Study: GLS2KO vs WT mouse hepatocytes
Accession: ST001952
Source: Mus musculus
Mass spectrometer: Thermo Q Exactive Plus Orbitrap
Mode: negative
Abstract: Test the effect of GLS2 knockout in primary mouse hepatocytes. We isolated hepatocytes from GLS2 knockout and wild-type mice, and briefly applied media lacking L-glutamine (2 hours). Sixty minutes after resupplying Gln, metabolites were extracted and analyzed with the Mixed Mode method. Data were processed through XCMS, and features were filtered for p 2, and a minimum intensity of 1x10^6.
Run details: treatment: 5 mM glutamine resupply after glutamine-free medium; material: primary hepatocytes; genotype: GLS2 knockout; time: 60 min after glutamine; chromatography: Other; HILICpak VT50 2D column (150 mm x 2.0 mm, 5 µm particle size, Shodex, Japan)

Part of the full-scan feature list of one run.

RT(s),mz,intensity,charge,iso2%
550,74.025,6.1e4,-,-
550,99.056,3.8e4,-,-
550,110.025,3.1e4,-,-
551,215.054,9.4e4,-,-
551,126.858,7.9e4,-,-
551,261.813,4.8e4,-,-
551,145.026,4.1e4,-,-
551,885.258,4.0e4,-,-
551,718.209,3.3e4,1,-
552,101.024,2.2e5,-,-
552,131.046,1.6e5,-,-
552,107.036,5.5e4,-,-
552,193.911,4.1e4,-,-
552,86.025,4.0e4,-,-
552,126.926,4.0e4,-,-
552,104.025,3.4e4,-,-
553,158.912,5.4e4,-,-
553,144.031,4.0e4,-,-
554,127.602,8.2e4,-,-
556,126.213,8.7e4,-,-
556,84.009,3.3e4,-,-
557,84.045,1.1e5,-,-
557,143.037,5.9e4,-,-
557,96.960,4.5e4,-,-
557,115.051,3.4e4,-,-
557,89.015,3.2e4,-,-
557,110.036,2.1e5,-,-
557,125.036,2.0e5,-,-
557,342.129,1.9e5,1,-
557,272.974,1.7e5,-,-
557,463.008,1.6e5,-,-
557,717.206,1.5e5,1,-
557,131.046,1.5e5,-,-
557,314.110,1.3e5,-,-
557,190.885,1.2e5,-,-
557,817.271,1.0e5,1,-
557,72.993,9.8e4,-,-
557,230.039,9.3e4,-,-
557,510.179,7.8e4,-,-
557,165.040,7.0e4,-,-
557,126.020,7.0e4,-,-
557,329.087,6.9e4,-,-
557,151.026,6.5e4,-,-
557,157.052,5.0e4,-,-
557,299.097,4.7e4,-,-
557,144.032,4.5e4,-,-
557,631.061,4.5e4,-,-
557,156.057,4.5e4,-,-
557,134.036,4.4e4,-,-
557,160.911,4.4e4,-,-
557,121.052,4.0e4,-,-
557,66.010,3.8e4,-,-
557,127.255,3.6e4,-,-
557,136.052,3.6e4,-,-
557,135.031,3.5e4,-,-
557,172.036,3.5e4,-,-
557,172.063,3.5e4,-,-
557,144.030,3.5e4,-,-
557,233.155,3.3e4,-,-
557,119.025,3.3e4,-,-
557,100.004,3.2e4,-,-
557,198.114,3.1e4,-,-
557,312.081,3.0e4,-,-
558,159.041,5.3e4,-,-
558,88.040,3.3e4,-,-
558,296.086,3.0e4,-,-
559,145.489,6.8e4,-,-
559,450.092,3.5e4,-,-
560,145.914,1.7e5,-,-
560,144.217,1.6e5,-,-
560,271.008,1.5e5,-,-
560,99.050,1.5e5,-,-
560,184.864,1.5e5,-,-
560,213.367,1.2e5,-,-
560,539.122,1.2e5,-,-
560,144.636,1.2e5,-,-
560,113.108,1.2e5,-,-
560,98.848,1.1e5,-,-
560,127.602,1.0e5,-,-
560,126.214,9.9e4,-,-
560,104.954,8.8e4,-,-
560,439.060,8.8e4,-,-
560,313.680,8.6e4,-,-
560,127.198,8.5e4,-,-
560,112.863,8.2e4,-,-
560,212.731,8.2e4,-,-
560,126.556,6.9e4,-,-
560,107.025,6.3e4,-,-
560,312.546,6.2e4,-,-
560,181.039,6.0e4,-,-
560,707.178,5.9e4,-,-
560,316.948,5.9e4,-,-
560,186.861,5.1e4,-,-
560,273.005,5.1e4,-,-
560,101.050,5.0e4,-,-
560,85.084,4.7e4,-,-
560,229.023,4.6e4,-,-
560,128.183,4.4e4,-,-
560,100.842,3.2e4,-,-
560,127.887,2.9e4,-,-
562,133.052,4.9e4,-,-
562,145.082,4.2e4,-,-
562,180.067,3.8e4,-,-
562,126.889,3.2e4,-,-
563,145.087,1.2e5,-,-
563,145.038,9.3e4,-,-
563,145.005,8.0e4,-,-
563,126.925,7.9e4,-,-
563,126.885,7.2e4,-,-
563,126.951,6.4e4,-,-
563,84.924,3.5e4,-,-
563,143.046,7.8e4,-,-
563,127.255,4.9e4,-,-
563,113.109,3.7e4,-,-
563,112.864,3.4e4,-,-
564,98.025,1.4e5,-,-
564,145.119,1.0e5,-,-
564,97.041,8.3e4,-,-
564,126.952,7.1e4,-,-
564,74.025,5.6e4,-,-
564,86.025,4.2e4,-,-
564,65.998,3.5e4,-,-
565,145.914,1.3e5,-,-
565,131.036,7.9e4,-,-
568,130.041,5.8e4,-,-
568,157.052,4.0e4,-,-
569,111.020,1.2e5,-,-
569,90.010,9.2e4,-,-
569,74.025,6.6e4,-,-
569,126.214,4.3e4,-,-
569,131.046,1.0e5,-,-
569,127.602,7.1e4,-,-
569,410.116,3.0e4,-,-
570,108.046,2.9e4,-,-
571,126.885,6.0e4,-,-
571,145.087,4.6e4,-,-
571,530.994,3.7e4,-,-
573,134.047,1.8e5,-,-
573,104.035,1.5e5,-,-
573,113.036,1.3e5,-,-
573,116.035,1.2e5,-,-
573,113.108,8.6e4,-,-
573,112.863,7.4e4,-,-
573,126.885,7.3e4,-,-
573,124.052,6.8e4,-,-
573,126.926,5.5e4,-,-
573,133.052,4.2e4,-,-
573,272.086,3.4e4,-,-
573,147.068,3.3e4,-,-
573,85.084,3.3e4,-,-
573,75.075,3.2e4,-,-
574,126.885,7.4e4,-,-
574,130.041,6.6e4,-,-
575,126.925,6.0e4,-,-
576,127.602,8.6e4,-,-
580,224.903,2.4e5,-,-
580,145.240,9.4e4,-,-
580,74.025,6.1e4,-,-
580,484.999,4.5e4,-,-
580,172.023,4.4e4,-,-
580,157.052,4.4e4,-,-
580,253.930,3.2e4,-,-
581,417.012,8.4e4,1,-
581,127.602,8.2e4,-,-
581,68.025,3.2e4,-,-
582,121.030,4.1e4,-,-
583,157.052,4.4e4,-,-
583,126.952,6.1e4,-,-
583,126.859,4.0e4,-,-
585,110.036,2.0e5,-,-
585,126.925,5.7e4,-,-
586,248.960,2.3e5,-,-
586,180.973,2.1e5,-,-
586,126.885,4.5e4,-,-
587,321.074,3.6e4,-,-
588,112.863,4.9e4,-,-
589,127.052,8.8e4,-,-
589,131.036,7.6e4,-,-
589,157.052,4.4e4,-,-
589,144.883,3.9e4,-,-
590,253.086,2.5e5,1,-
590,116.025,1.6e5,-,-
590,90.010,1.2e5,-,-
590,126.858,7.3e4,-,-
590,133.052,5.2e4,-,-
590,126.556,5.1e4,-,-
590,126.951,4.9e4,-,-
590,132.057,4.5e4,-,-
590,158.047,4.5e4,-,-
590,277.271,3.7e4,-,-
590,127.254,2.9e4,-,-
592,112.052,7.2e4,-,-
592,130.041,7.1e4,-,-
592,214.049,4.1e4,-,-
592,89.015,3.4e4,-,-
593,113.108,5.8e4,-,-
594,157.052,5.4e4,-,-
595,126.214,6.6e4,-,-
595,126.925,6.2e4,-,-
597,330.868,3.5e4,-,-
